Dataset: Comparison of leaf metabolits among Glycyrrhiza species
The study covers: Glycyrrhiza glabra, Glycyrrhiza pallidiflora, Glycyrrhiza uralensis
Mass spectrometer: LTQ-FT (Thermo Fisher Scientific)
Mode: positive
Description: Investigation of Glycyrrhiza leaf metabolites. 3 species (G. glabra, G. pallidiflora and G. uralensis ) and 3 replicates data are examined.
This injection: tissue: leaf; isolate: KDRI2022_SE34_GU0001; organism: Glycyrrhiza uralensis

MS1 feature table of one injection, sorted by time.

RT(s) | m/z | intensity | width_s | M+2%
1343 | 883.190 | 1.6e4 | 19 | -
1343 | 883.159 | 1.6e4 | 19 | -
1343 | 307.994 | 1.5e4 | 22 | -
1347 | 236.184 | 1.7e4 | 47 | -
1349 | 403.158 | 2.4e4 | 9 | -
1349 | 398.202 | 2.0e4 | 9 | -
1358 | 467.119 | 4.0e4 | 11 | -
1358 | 409.074 | 1.8e4 | 17 | -
1358 | 469.354 | 1.6e4 | 57 | -
1358 | 662.224 | 1.5e4 | 13 | -
1360 | 627.156 | 8.7e4 | 11 | 4
1360 | 309.998 | 3.2e4 | 15 | -
1360 | 649.138 | 2.8e4 | 10 | -
1360 | 379.039 | 2.5e4 | 43 | -
1363 | 308.001 | 3.8e4 | 11 | -
1363 | 271.189 | 1.8e4 | 12 | -
1367 | 398.191 | 3.1e4 | 10 | -
1367 | 403.147 | 2.8e4 | 10 | -
1367 | 403.154 | 2.3e4 | 12 | -
1367 | 398.198 | 2.2e4 | 10 | -
1367 | 778.372 | 2.1e4 | 8 | -
1369 | 783.327 | 2.2e4 | 10 | -
1369 | 789.243 | 1.8e4 | 10 | -
1369 | 465.128 | 1.6e4 | 8 | -
1370 | 583.166 | 1.8e4 | 14 | -
1372 | 374.108 | 2.8e4 | 10 | -
1377 | 773.174 | 9.7e4 | 9 | 12
1377 | 235.181 | 9.7e4 | 45 | -
1377 | 773.201 | 8.1e4 | 14 | 13
1377 | 309.998 | 4.0e4 | 20 | -
1377 | 387.092 | 3.6e4 | 27 | -
1377 | 409.074 | 3.4e4 | 19 | -
1377 | 795.154 | 3.1e4 | 9 | 15
1377 | 379.064 | 3.0e4 | 14 | -
1377 | 426.597 | 2.9e4 | 9 | -
1377 | 795.182 | 2.8e4 | 13 | -
1377 | 404.119 | 1.9e4 | 23 | -
1379 | 374.108 | 3.9e4 | 10 | -
1379 | 584.139 | 2.6e4 | 10 | -
1382 | 727.209 | 8.5e4 | 14 | -
1382 | 735.175 | 2.7e4 | 13 | -
1382 | 727.174 | 1.7e4 | 11 | -
1384 | 235.181 | 9.0e4 | 12 | -
1384 | 379.100 | 5.6e4 | 15 | -
1384 | 380.032 | 5.1e4 | 11 | -
1384 | 441.071 | 3.6e4 | 15 | -
1384 | 765.186 | 3.1e4 | 16 | -
1384 | 797.182 | 2.3e4 | 11 | -
1384 | 374.145 | 2.0e4 | 10 | -
1384 | 735.211 | 2.0e4 | 11 | -
1384 | 239.063 | 1.7e4 | 8 | -
1384 | 713.229 | 1.5e4 | 11 | -
1386 | 649.138 | 5.5e4 | 14 | -
1386 | 1005.250 | 3.3e4 | 10 | -
1386 | 313.578 | 1.6e4 | 12 | -
1388 | 308.001 | 4.3e4 | 18 | -
1388 | 439.217 | 1.8e4 | 10 | -
1388 | 627.168 | 1.8e4 | 10 | -
1390 | 345.137 | 3.1e4 | 6 | -
1390 | 381.116 | 2.4e4 | 11 | -
1390 | 721.166 | 1.7e4 | 10 | -
1393 | 414.197 | 3.2e4 | 10 | -
1393 | 670.233 | 3.0e4 | 6 | -
1393 | 376.160 | 2.6e4 | 9 | -
1393 | 271.188 | 2.5e4 | 33 | -
1394 | 419.153 | 4.8e4 | 10 | -
1394 | 456.244 | 4.8e4 | 16 | -
1394 | 707.216 | 1.5e4 | 9 | -
1396 | 350.093 | 3.6e4 | 9 | -
1396 | 702.261 | 1.6e4 | 9 | -
1396 | 311.995 | 1.6e4 | 15 | -
1397 | 309.999 | 2.4e4 | 4 | -
1397 | 379.039 | 2.2e4 | 17 | 48
1398 | 344.126 | 8.6e4 | 12 | -
1398 | 345.138 | 8.6e4 | 12 | -
1398 | 344.131 | 5.4e4 | 11 | 15
1398 | 509.131 | 5.3e4 | 8 | -
1398 | 1017.256 | 3.9e4 | 10 | 18
1398 | 935.382 | 3.0e4 | 11 | 17
1398 | 670.205 | 2.0e4 | 10 | -
1398 | 672.181 | 1.6e4 | 8 | -
1400 | 235.181 | 8.5e4 | 4 | -
1400 | 349.081 | 7.9e4 | 14 | -
1400 | 1123.679 | 5.9e4 | 111 | 31
1400 | 691.155 | 5.6e4 | 11 | -
1400 | 349.086 | 5.6e4 | 12 | -
1400 | 346.081 | 4.4e4 | 8 | -
1400 | 697.172 | 3.0e4 | 11 | -
1400 | 271.188 | 2.4e4 | 40 | -
1400 | 224.057 | 2.2e4 | 14 | -
1400 | 675.160 | 2.2e4 | 11 | -
1400 | 327.108 | 1.5e4 | 7 | -
1401 | 439.218 | 8.2e4 | 14 | -
1401 | 411.060 | 2.0e4 | 14 | -
1401 | 469.354 | 1.6e4 | 22 | -
1401 | 344.228 | 1.5e4 | 7 | -
1404 | 542.169 | 6.0e4 | 10 | -
1404 | 782.345 | 1.9e4 | 14 | -
1405 | 309.999 | 3.6e4 | 9 | -
1405 | 439.204 | 2.5e4 | 10 | -
